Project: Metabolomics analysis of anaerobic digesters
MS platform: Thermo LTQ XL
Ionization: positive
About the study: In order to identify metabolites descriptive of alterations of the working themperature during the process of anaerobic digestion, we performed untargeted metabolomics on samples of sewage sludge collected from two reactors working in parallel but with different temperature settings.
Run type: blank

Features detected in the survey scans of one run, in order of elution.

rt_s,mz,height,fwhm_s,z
588,309.098,2.9e4,13,-
588,324.060,1.2e4,25,-
588,166.116,6.1e3,14,-
589,286.098,1.6e4,25,-
589,398.002,1.4e4,30,-
589,269.106,5.5e3,11,-
590,183.047,2.2e4,22,-
590,411.321,6.3e3,4,-
590,594.204,5.9e3,7,-
591,165.109,2.0e5,21,-
591,176.139,1.6e5,28,-
591,286.105,5.2e4,10,-
591,414.321,1.1e4,13,-
591,284.084,7.4e3,13,-
591,158.987,5.6e3,8,-
591,255.600,5.2e3,13,-
592,286.123,3.5e4,4,-
592,288.117,2.9e4,33,-
592,117.113,9.7e3,18,-
592,131.162,9.1e3,6,-
592,286.133,7.9e3,11,-
592,60.057,6.0e3,5,-
593,88.075,1.3e5,29,-
593,118.086,3.1e5,8,1
594,309.098,3.5e4,6,-
594,288.119,2.8e4,7,-
594,241.528,1.0e4,7,-
594,406.201,7.5e3,22,-
594,59.062,6.7e3,6,-
594,144.982,6.5e3,10,-
595,79.990,9.9e3,5,-
595,59.047,7.7e3,33,-
596,81.987,3.7e4,22,-
596,138.938,1.9e4,52,-
596,122.964,1.2e4,16,-
596,571.219,1.1e4,48,-
596,100.112,9.8e3,19,-
596,302.305,9.7e3,24,-
596,56.049,7.1e3,6,-
596,247.209,5.3e3,10,-
597,303.067,4.4e4,8,-
597,309.098,3.7e4,13,-
597,458.635,2.4e4,8,-
597,256.974,1.2e4,9,-
597,268.084,8.5e3,8,-
597,194.490,8.2e3,36,-
597,328.063,7.5e3,10,-
598,192.141,1.1e5,131,-
598,325.072,7.8e4,8,-
598,326.067,5.5e4,16,-
598,286.106,4.9e4,44,-
598,320.094,2.1e4,8,-
598,166.113,1.5e4,12,-
598,241.049,1.2e4,4,-
598,341.023,8.1e3,11,-
599,131.162,1.2e4,20,-
599,165.013,6.3e3,11,-
600,74.096,1.5e5,21,-
600,286.099,2.4e4,5,-
600,146.099,1.4e4,55,-
600,83.060,1.0e4,40,-
600,158.985,1.0e4,16,-
600,611.173,6.7e3,8,-
600,81.044,6.6e3,4,-
600,289.120,5.0e3,6,-
601,112.896,1.4e4,7,-
601,324.076,1.4e4,9,-
602,163.968,1.3e4,9,-
603,165.109,2.0e5,7,-
603,164.106,6.5e4,6,-
603,164.113,4.9e4,4,-
603,286.122,4.2e4,4,-
603,263.178,2.8e4,26,-
603,281.189,2.1e4,24,-
603,104.106,1.6e4,18,-
603,164.096,1.0e4,12,-
603,66.148,9.7e3,197,-
603,164.121,8.8e3,7,-
603,239.106,8.7e3,10,-
603,261.130,8.7e3,7,-
604,80.993,1.4e4,21,-
604,455.347,9.4e3,11,-
605,269.099,9.8e3,39,-
606,286.126,2.3e4,19,-
606,324.060,1.7e4,4,-
606,156.041,1.2e4,30,-
606,150.094,1.2e4,41,-
606,523.302,1.1e4,23,-
606,177.142,9.3e3,36,-
607,308.100,8.7e3,11,-
607,525.867,6.9e3,16,-
608,98.975,8.1e3,11,-
609,130.159,2.0e5,33,-
609,241.049,1.2e4,6,-
609,391.284,1.1e4,42,-
609,310.099,6.0e3,9,-
610,158.996,7.0e4,57,-
610,112.895,1.6e4,13,-
611,289.112,2.5e4,14,-
611,163.132,7.2e3,11,-
